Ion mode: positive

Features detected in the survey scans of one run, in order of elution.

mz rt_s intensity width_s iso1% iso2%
154.987 356 1.6e1 3 - -
717.202 357 2.8e1 3 - -
1123.067 357 9.1e0 7 - -
171.998 358 1.4e1 7 - -
741.202 359 2.8e1 3 - -
688.189 359 9.1e0 6 - -
100.506 360 1.4e1 8 - -
140.997 360 1.0e1 3 - -
1310.208 360 1.0e1 3 - -
115.968 361 1.6e1 8 - -
169.980 361 1.8e1 11 - -
114.972 361 1.2e1 5 - -
149.954 361 1.1e1 5 - -
117.961 362 9.1e0 4 - -
117.936 363 1.0e1 5 - -
699.204 363 4.7e1 5 - -
775.218 363 2.6e1 5 - -
469.116 363 2.3e1 4 - -
171.994 363 1.3e1 8 - -
139.993 364 1.4e1 7 - -
236.943 364 1.0e1 4 - -
659.196 365 3.7e1 3 27 -
145.935 365 1.5e1 9 - -
172.000 366 1.6e1 5 - -
115.968 366 1.6e1 3 - -
112.961 366 1.4e1 6 - -
141.960 367 3.8e1 14 - -
110.019 368 2.1e1 26 - -
690.208 369 1.9e1 4 - -
117.937 371 1.3e1 4 - -
156.971 371 1.2e1 3 - -
139.996 371 1.0e1 4 - -
182.980 372 1.8e1 5 - -
823.340 373 3.7e1 4 - -
141.961 374 4.6e1 19 - -
342.317 374 4.5e1 4 - -
659.214 374 1.6e1 5 - -
139.023 374 1.4e1 3 - -
139.990 374 1.3e1 7 - -
154.995 374 1.5e1 5 - -
126.966 374 9.1e0 6 - -
115.078 375 1.5e1 3 - -
143.957 375 9.3e0 3 - -
111.520 377 1.1e1 8 - -
689.214 377 3.5e1 4 - -
112.956 377 1.0e1 3 - -
159.967 378 1.5e1 9 - -
430.137 379 3.4e1 4 - -
171.999 381 1.5e1 10 - -
186.959 382 4.9e1 89 - -
112.963 382 1.7e1 7 - -
169.980 382 1.6e1 4 - -
154.990 383 2.3e1 10 - -
236.947 383 1.1e1 4 - -
447.229 383 2.6e1 4 - -
111.985 385 2.7e1 20 - -
195.141 386 3.2e1 3 - -
112.017 388 2.8e1 36 - -
729.201 388 2.8e1 4 54 -
139.989 388 1.3e1 9 - -
169.983 389 1.9e1 14 - -
241.889 389 1.6e1 3 - -
111.520 389 1.0e1 5 - -
169.978 390 1.9e1 12 - -
110.019 391 2.5e1 33 - -
100.509 391 1.7e1 17 - -
142.968 392 9.1e0 6 - -
112.959 392 2.0e1 6 - -
171.995 392 1.7e1 11 - -
699.197 393 2.3e1 4 - -
236.949 393 1.0e1 3 - -
115.966 394 2.3e1 26 - -
154.995 394 2.0e1 5 - -
156.971 395 1.9e1 3 - -
115.963 396 1.8e1 3 - -
169.979 397 2.4e1 8 - -
143.965 397 1.0e1 4 - -
156.966 397 9.7e0 3 - -
154.989 398 2.2e1 3 - -
139.997 400 1.0e1 3 - -
112.960 402 1.4e1 6 - -
111.987 403 2.3e1 6 - -
140.998 403 1.0e1 3 - -
159.963 404 1.9e1 10 - -
100.509 404 1.5e1 6 - -
182.987 404 1.7e1 5 - -
102.033 405 9.1e0 3 - -
159.971 407 1.3e1 6 - -
258.889 408 1.2e1 6 - -
158.006 409 9.1e0 4 - -
138.984 409 1.0e1 4 - -
114.971 410 1.4e1 9 - -
112.956 410 1.3e1 11 - -
115.967 411 2.0e1 8 - -
111.987 413 2.4e1 4 - -
154.992 413 2.1e1 9 - -
143.960 415 1.2e1 5 - -
100.508 415 1.2e1 7 - -
114.967 416 1.1e1 3 - -
415.156 416 2.4e1 4 - -
126.959 417 1.0e1 5 - -
303.896 417 9.1e0 7 - -
182.988 419 1.4e1 6 - -
112.961 420 1.4e1 8 - -
141.962 423 4.9e1 32 - -
145.939 423 1.9e1 7 - -
117.964 424 1.0e1 6 - -
111.984 424 2.2e1 8 - -
430.002 425 2.0e1 3 - -
1461.865 425 9.3e0 3 - -
258.890 426 9.1e0 6 - -
114.972 427 1.4e1 8 - -
843.248 428 3.6e1 2 - -
515.160 429 4.1e1 3 - -
374.293 429 4.9e1 4 - -
360.276 429 3.4e1 4 - -
267.072 429 3.0e1 5 - -
135.117 429 2.7e1 4 - -
692.366 429 2.6e1 3 - -
277.207 429 2.5e1 3 - -
681.424 429 2.5e1 4 - -
487.345 429 1.7e1 5 - -
1093.493 429 1.3e1 5 - -
177.129 430 4.7e1 5 - -
159.119 430 3.6e1 4 - -
603.432 430 2.5e1 3 - -
133.102 430 2.2e1 4 - -
1092.505 430 2.1e1 3 - -
585.422 430 2.0e1 3 - -
258.200 430 1.2e1 2 - -
167.144 430 1.7e1 4 - -
163.040 430 9.7e0 3 - -
139.991 431 1.7e1 13 - -
362.143 431 1.4e1 4 - -
497.149 432 4.2e1 4 - -
115.968 432 1.9e1 8 - -
186.959 432 5.2e1 37 - -
241.883 433 1.5e1 6 - -
159.967 433 1.3e1 5 - -
143.965 434 1.3e1 6 - -
117.940 434 1.1e1 4 - -
616.285 434 9.1e0 4 - -
115.962 435 1.4e1 3 - -
184.990 438 1.8e1 5 - -
100.508 438 1.6e1 16 - -
549.146 438 1.3e1 4 - -
115.967 438 2.0e1 10 - -
112.958 438 1.6e1 7 - -
114.973 438 1.1e1 6 - -
171.994 439 1.7e1 10 - -
143.959 439 1.3e1 7 - -
169.980 440 1.7e1 11 - -
111.985 440 2.9e1 14 - -
401.178 444 4.3e1 4 24 -
154.992 444 2.0e1 13 - -
226.181 444 1.7e1 5 - -
114.965 444 1.0e1 6 - -
432.108 445 1.6e1 3 - -
156.968 445 1.0e1 4 - -
199.985 445 1.0e1 3 - -
112.017 446 4.2e1 65 - -
139.992 446 1.7e1 13 - -
301.978 446 1.0e1 4 - -
127.042 446 1.0e1 7 - -
111.520 446 1.4e1 9 - -
111.984 449 3.1e1 11 - -
171.997 449 1.3e1 9 - -
156.971 449 1.5e1 4 - -
186.960 450 4.9e1 18 - -
283.070 450 2.6e1 5 - -
143.964 450 1.2e1 6 - -
238.068 451 3.0e1 4 - -
147.119 451 4.9e1 6 17 -
285.065 451 2.3e1 4 - -
251.130 451 2.0e1 3 - -
323.085 452 4.8e1 5 29 -
241.880 452 1.8e1 4 - -
114.971 452 1.3e1 6 - -
156.965 452 1.2e1 5 - -
154.991 453 1.8e1 5 - -
100.509 453 1.4e1 12 - -
171.992 453 1.3e1 3 - -
186.963 455 3.9e1 3 - -
109.104 455 9.1e0 3 - -
213.150 455 3.6e1 5 - -
376.310 455 3.5e1 4 - -
362.293 455 3.1e1 4 - -
151.116 455 1.9e1 5 - -
721.424 455 1.4e1 3 - -
736.379 455 1.4e1 4 - -
613.321 455 1.0e1 5 - -
697.397 455 1.0e1 2 - -
719.410 456 5.2e1 3 - -
159.119 456 4.2e1 5 - -
177.127 456 4.2e1 5 - -
267.071 456 3.6e1 5 - -
426.176 456 2.3e1 4 - -
135.121 456 2.2e1 5 - -
259.200 456 1.4e1 5 - -
1097.565 456 1.4e1 3 - -
712.411 456 3.0e1 3 - -
133.101 456 2.9e1 2 - -
182.983 456 1.7e1 8 - -
384.172 456 1.6e1 3 - -
596.299 456 1.6e1 4 - -
111.518 456 1.0e1 9 - -
367.159 457 2.5e1 5 - -
214.155 457 1.1e1 3 - -
113.964 457 5.0e1 2 - -
115.967 459 2.3e1 10 - -
100.013 459 9.1e0 10 - -
171.997 459 1.3e1 5 - -
100.509 460 1.4e1 12 - -
237.147 461 4.4e1 4 - -
133.102 461 3.4e1 4 - -
484.250 461 2.7e1 4 - -
268.082 461 2.5e1 4 - -
169.977 461 2.1e1 5 - -
467.285 461 1.0e1 9 - -
180.150 462 4.7e1 4 - -
119.087 462 2.9e1 4 - -
485.255 462 2.7e1 4 - -
137.132 462 2.6e1 4 - -
310.103 462 1.6e1 4 - -
119.085 462 2.7e1 5 - -
215.168 462 1.3e1 4 - -
111.986 463 2.7e1 7 - -
105.069 463 1.1e1 4 - -
186.962 464 3.8e1 7 - -
143.963 464 9.1e0 3 - -
154.992 464 2.1e1 5 - -
112.958 467 1.6e1 6 - -
179.148 467 1.0e1 4 - -
111.518 469 1.9e1 5 - -
159.964 469 1.3e1 17 - -
158.003 470 1.1e1 3 - -
143.960 471 1.4e1 8 - -
141.960 472 4.1e1 15 - -
171.995 473 1.9e1 6 - -
115.964 473 1.9e1 5 - -
154.995 474 1.9e1 3 - -
111.523 474 1.4e1 6 - -
117.966 474 1.0e1 4 - -
102.032 474 9.1e0 4 - -
186.960 475 5.0e1 7 - -
165.987 475 1.1e1 3 - -
156.971 475 1.0e1 2 - -
128.955 476 5.1e1 5 - -
568.315 476 1.0e1 3 - -
112.960 477 1.5e1 8 - -
638.243 477 2.8e1 5 57 -
139.992 477 1.8e1 9 - -
567.316 478 2.9e1 5 - -
550.312 478 2.8e1 4 - -
568.327 478 1.2e1 4 - -
113.015 479 1.0e1 17 - -
111.987 479 2.1e1 7 - -
171.993 480 1.8e1 3 - -
241.888 482 1.4e1 4 - -
100.012 483 1.1e1 3 - -
110.019 483 3.0e1 59 - -
143.964 483 1.1e1 3 - -
236.944 485 1.4e1 7 - -
139.025 485 9.1e0 4 - -
115.966 485 2.0e1 10 - -
102.033 485 9.5e0 6 - -
114.970 486 1.3e1 4 - -
149.955 486 1.2e1 6 - -
186.958 489 4.6e1 4 - -
149.027 489 1.5e1 4 - -
139.990 490 2.0e1 12 - -
111.523 492 1.3e1 5 - -
186.962 492 5.1e1 4 - -
112.959 492 1.6e1 13 - -
145.936 493 1.9e1 6 - -
158.003 494 9.1e0 6 - -
143.963 495 1.3e1 7 - -
111.985 496 3.0e1 16 - -
111.517 496 1.2e1 2 - -
186.959 497 4.3e1 5 - -
117.966 497 1.5e1 4 - -
169.980 498 1.8e1 9 - -
112.517 498 1.0e1 4 - -
154.994 498 2.1e1 4 - -
258.892 499 1.0e1 4 - -
100.509 499 1.7e1 26 - -
141.958 500 4.5e1 8 - -
111.523 502 2.0e1 4 - -
101.073 503 1.1e1 4 - -
171.993 503 1.9e1 4 - -
158.157 503 1.2e1 4 - -
169.980 504 2.0e1 4 - -
154.991 504 1.8e1 6 - -
467.279 504 1.3e1 5 23 -
111.519 506 1.5e1 4 - -
145.931 506 1.1e1 3 - -
154.986 506 1.8e1 6 - -
159.967 506 1.5e1 7 - -
114.965 507 9.8e0 4 - -
140.963 507 9.1e0 3 - -
186.961 509 5.1e1 4 - -
141.964 509 4.6e1 6 - -
111.523 509 1.0e1 4 - -
113.016 509 1.1e1 4 - -
241.891 511 1.6e1 5 - -
171.993 512 1.4e1 5 - -
112.958 512 1.5e1 4 - -
258.895 513 1.2e1 3 - -
112.516 513 1.0e1 12 - -
186.959 513 4.9e1 6 - -
115.967 513 2.1e1 8 - -
154.993 513 2.0e1 5 - -
111.519 513 1.6e1 3 - -
449.267 513 1.2e1 4 - -
169.982 514 1.7e1 11 - -
117.934 515 1.2e1 6 - -
111.987 515 1.8e1 3 - -
156.966 515 1.4e1 12 - -
139.020 515 9.1e0 3 - -
111.523 518 1.4e1 8 - -
467.274 518 1.3e1 4 - -
112.957 518 1.0e1 4 - -
171.994 519 1.1e1 5 - -
258.889 519 1.1e1 6 - -
485.284 519 9.1e0 5 - -
241.891 520 2.2e1 6 - -
140.996 520 1.0e1 6 - -
114.974 520 1.0e1 6 - -
139.990 520 2.2e1 9 - -
154.989 521 2.4e1 4 - -
184.988 521 1.7e1 11 - -
467.289 522 1.3e1 4 - -
102.029 522 1.2e1 3 - -
142.959 523 1.3e1 2 - -
182.989 523 2.1e1 3 - -
449.267 525 1.7e1 6 - -
186.960 526 5.2e1 15 - -
112.961 526 1.4e1 10 - -
159.966 527 2.1e1 9 - -
467.280 527 1.8e1 11 - -
169.978 527 1.9e1 9 - -
111.522 527 1.8e1 6 - -
145.933 527 1.5e1 7 - -
184.988 528 1.3e1 4 - -
128.955 530 4.8e1 4 - -
111.519 532 2.1e1 8 - -
112.961 532 1.4e1 10 - -
113.014 533 1.2e1 12 - -
171.993 534 1.7e1 6 - -
186.958 534 4.6e1 5 - -
139.991 534 1.9e1 4 - -
184.984 535 1.6e1 8 - -
117.962 535 9.3e0 8 - -
182.988 536 1.1e1 2 - -
154.992 537 2.0e1 11 - -
337.279 537 1.2e1 6 - -
236.943 537 1.1e1 7 - -
100.010 537 9.1e0 4 - -
186.961 538 4.6e1 8 - -
115.962 538 1.6e1 4 - -
139.994 538 1.8e1 4 - -
169.980 539 1.6e1 4 - -
115.967 539 2.6e1 15 - -
241.887 539 1.7e1 10 - -
111.985 540 2.6e1 26 - -
171.993 543 1.7e1 4 - -
143.962 544 1.5e1 9 - -
165.986 545 1.1e1 3 - -
485.279 545 1.0e1 4 - -
389.189 545 4.9e1 5 - -
488.259 546 3.0e1 3 - -
489.115 546 2.1e1 4 - -
827.274 546 1.3e1 5 - -
192.999 546 1.0e1 5 - -
471.255 546 9.1e0 4 - -
468.246 546 9.1e0 4 - -
129.053 546 9.1e0 5 - -
417.239 546 9.1e0 3 - -
790.385 547 3.9e1 3 53 -
425.136 547 2.7e1 7 - -
466.220 547 4.8e1 3 - -
486.102 548 4.2e1 6 - -
281.107 548 2.6e1 6 - -
119.048 548 9.1e0 6 - -
112.959 548 1.4e1 6 - -
159.962 549 9.6e0 5 - -
141.959 553 3.7e1 8 - -
115.966 553 2.0e1 13 - -
409.160 554 1.6e1 5 - -
113.964 555 5.0e1 5 - -
169.979 556 1.6e1 8 - -
184.984 556 1.5e1 3 - -
111.517 556 1.3e1 4 - -
141.961 557 4.1e1 12 - -
337.273 557 9.1e0 3 - -
114.972 558 1.2e1 6 - -
145.934 559 9.1e0 4 - -
111.986 559 1.9e1 5 - -
156.974 559 1.6e1 7 - -
159.964 559 1.3e1 3 - -
